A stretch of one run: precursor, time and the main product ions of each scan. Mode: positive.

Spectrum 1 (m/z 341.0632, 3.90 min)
MAIN PEAKS | 84.0450, 85.0289, 90.0556, 130.0497, 144.0657, 181.0608, 215.0338, 225.0870, 243.9695, 253.0410, 271.0923, 281.0432, 315.0317, 326.0670

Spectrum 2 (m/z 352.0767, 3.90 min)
MAIN PEAKS | 73.0290, 85.0289, 127.0390, 146.0225, 155.0283, 170.0338, 182.0334, 191.0386, 200.0441, 227.0488, 242.0543, 261.0284, 263.0601, 272.0650

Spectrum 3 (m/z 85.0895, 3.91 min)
MAIN PEAKS | 56.9655, 69.0705, 71.9525
OTHER PEAKS | 53.0029, 56.0502, 57.0342, 57.0580, 58.0658, 67.0549, 69.0341, 83.0497

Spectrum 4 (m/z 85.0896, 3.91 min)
MAIN PEAKS | 56.9655, 69.0705, 71.9525
OTHER PEAKS | 53.0029, 56.0501, 57.0342, 57.0580, 58.0659, 67.0549, 69.0342, 83.0496

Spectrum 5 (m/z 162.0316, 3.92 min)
MAIN PEAKS | 56.9655, 61.0291, 62.9824, 69.0342, 72.0814, 73.0291, 85.0289, 89.1078, 99.0033, 105.0703, 116.0167, 116.0472, 139.0344, 160.1809

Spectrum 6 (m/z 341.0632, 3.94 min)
MAIN PEAKS | 84.0449, 85.0288, 90.0554, 130.0500, 144.0653, 181.0609, 215.0345, 225.0870, 253.0402, 271.0922, 280.9941, 281.0442, 315.0307, 326.0668

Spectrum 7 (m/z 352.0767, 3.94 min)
MAIN PEAKS | 73.0290, 85.0289, 127.0391, 146.0231, 155.0278, 170.0334, 182.0334, 191.0387, 200.0441, 227.0490, 242.0545, 261.0279, 263.0599, 272.0649

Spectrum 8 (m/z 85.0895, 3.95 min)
MAIN PEAKS | 56.9655, 69.0705, 71.9525
OTHER PEAKS | 53.0030, 56.0503, 57.0342, 57.0580, 58.0659, 67.0548, 69.0343

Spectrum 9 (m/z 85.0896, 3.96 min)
MAIN PEAKS | 56.9655, 69.0705, 71.9525
OTHER PEAKS | 53.0029, 56.0501, 57.0342, 57.0580, 58.0659, 67.0549, 69.0342, 83.0497

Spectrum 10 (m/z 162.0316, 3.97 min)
MAIN PEAKS | 56.9655, 61.0291, 62.9824, 69.0342, 72.0814, 84.9602, 85.0289, 89.1077, 97.0288, 116.0167, 116.0473, 126.1278, 139.0344, 160.1805

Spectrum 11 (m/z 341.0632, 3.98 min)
MAIN PEAKS | 84.0450, 85.0290, 90.0555, 130.0500, 181.0605, 215.0336, 225.0866, 233.0440, 253.0400, 271.0920, 280.9952, 281.0440, 302.0796, 326.0654

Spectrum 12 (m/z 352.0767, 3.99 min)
MAIN PEAKS | 73.0290, 85.0289, 127.0390, 155.0283, 161.0282, 170.0335, 182.0335, 191.0388, 200.0441, 219.0174, 242.0545, 261.0268, 263.0595, 272.0650

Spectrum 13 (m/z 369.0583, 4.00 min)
MAIN PEAKS | 70.0656, 84.0447, 85.0287, 122.0269, 157.1081, 185.0410, 203.0527, 205.0570, 206.0453, 207.0674, 213.1232, 254.1607, 352.8702, 367.1108

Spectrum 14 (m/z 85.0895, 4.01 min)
MAIN PEAKS | 56.9655, 69.0705, 71.9525
OTHER PEAKS | 53.0029, 56.0502, 57.0342, 57.0580, 69.0341, 83.0497

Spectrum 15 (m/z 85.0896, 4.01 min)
MAIN PEAKS | 56.9655, 71.9525
OTHER PEAKS | 53.0029, 56.0502, 57.0342, 57.0580, 67.0549, 69.0341, 69.0705, 83.0496

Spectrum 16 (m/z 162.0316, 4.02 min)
MAIN PEAKS | 56.9655, 61.0291, 62.9824, 69.0341, 72.0814, 73.0290, 85.0289, 89.1077, 97.0287, 99.0033, 116.0472, 127.0391, 139.0345, 160.1808

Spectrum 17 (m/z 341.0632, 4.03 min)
MAIN PEAKS | 84.0449, 90.0554, 130.0499, 144.0656, 151.0389, 181.0610, 215.0337, 225.0868, 233.0438, 253.0400, 271.0920, 280.9945, 281.0431, 326.0650

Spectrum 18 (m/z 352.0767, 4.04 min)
MAIN PEAKS | 73.0290, 85.0289, 127.0391, 146.0232, 155.0280, 170.0336, 182.0333, 191.0389, 200.0439, 219.0172, 242.0545, 261.0275, 263.0603, 272.0650

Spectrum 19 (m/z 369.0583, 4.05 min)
MAIN PEAKS | 70.0656, 84.0448, 110.0711, 112.0871, 151.0385, 185.0419, 187.0462, 203.0527, 205.0572, 206.0445, 207.0673, 213.1228, 254.1605, 367.1089

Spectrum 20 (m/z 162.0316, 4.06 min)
MAIN PEAKS | 56.9655, 61.0291, 62.9825, 69.0341, 72.0814, 84.9601, 85.0289, 89.1077, 97.0287, 99.0035, 116.0473, 127.0391, 139.0346, 160.1807

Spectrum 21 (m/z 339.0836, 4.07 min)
MAIN PEAKS | 84.0449, 90.0554, 130.0499, 144.0656, 181.0607, 215.0336, 225.0866, 243.1705, 253.0400, 271.0922, 280.9941, 281.0437, 302.0802, 326.0661

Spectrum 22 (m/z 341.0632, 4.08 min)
MAIN PEAKS | 84.0450, 90.0555, 130.0500, 144.0657, 151.0389, 181.0608, 215.0338, 225.0869, 253.0402, 271.0923, 280.9947, 281.0437, 315.0324, 326.0655

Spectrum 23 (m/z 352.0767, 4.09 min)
MAIN PEAKS | 73.0290, 85.0290, 127.0391, 146.0231, 155.0281, 170.0337, 182.0334, 191.0385, 200.0440, 227.0484, 242.0544, 261.0291, 263.0599, 272.0649

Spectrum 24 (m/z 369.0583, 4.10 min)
MAIN PEAKS | 70.0656, 112.0868, 151.0387, 157.1080, 185.0417, 203.0525, 204.0560, 205.0570, 206.0449, 207.0481, 207.0678, 213.1225, 254.1599, 367.1092

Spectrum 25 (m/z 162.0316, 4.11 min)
MAIN PEAKS | 56.9655, 61.0291, 62.9824, 69.0341, 72.0814, 85.0289, 89.1078, 97.0289, 99.0032, 101.0600, 116.0473, 127.0393, 139.0344, 160.1809

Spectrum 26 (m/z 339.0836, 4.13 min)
MAIN PEAKS | 84.0449, 90.0554, 130.0499, 144.0654, 181.0607, 215.0337, 225.0866, 244.0349, 253.0401, 271.0920, 280.9937, 281.0438, 302.0797, 326.0653

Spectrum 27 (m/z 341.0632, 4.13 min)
MAIN PEAKS | 84.0449, 90.0554, 130.0499, 144.0655, 151.0389, 181.0606, 215.0338, 225.0866, 253.0403, 271.0921, 280.9945, 281.0443, 315.0325, 326.0654

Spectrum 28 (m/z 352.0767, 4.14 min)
MAIN PEAKS | 73.0290, 85.0289, 127.0390, 146.0229, 155.0283, 170.0345, 182.0335, 191.0388, 200.0442, 219.0176, 227.0497, 242.0546, 263.0607, 272.0651

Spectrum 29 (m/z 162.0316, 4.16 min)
MAIN PEAKS | 56.9655, 61.0291, 62.9824, 69.0342, 72.0814, 84.9603, 85.0290, 89.1078, 97.0288, 101.0602, 116.0473, 127.0391, 139.0345, 160.1808

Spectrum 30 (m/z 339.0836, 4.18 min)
MAIN PEAKS | 84.0449, 90.0554, 130.0499, 144.0656, 181.0609, 215.0337, 225.0865, 244.0350, 253.0403, 271.0922, 280.9945, 281.0438, 302.0803, 326.0653

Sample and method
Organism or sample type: Glycine max
Acquired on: Q Exactive
Method: positive ion mode, Q Exactive, MS2
Study: Glycine max (soybean)-MS2
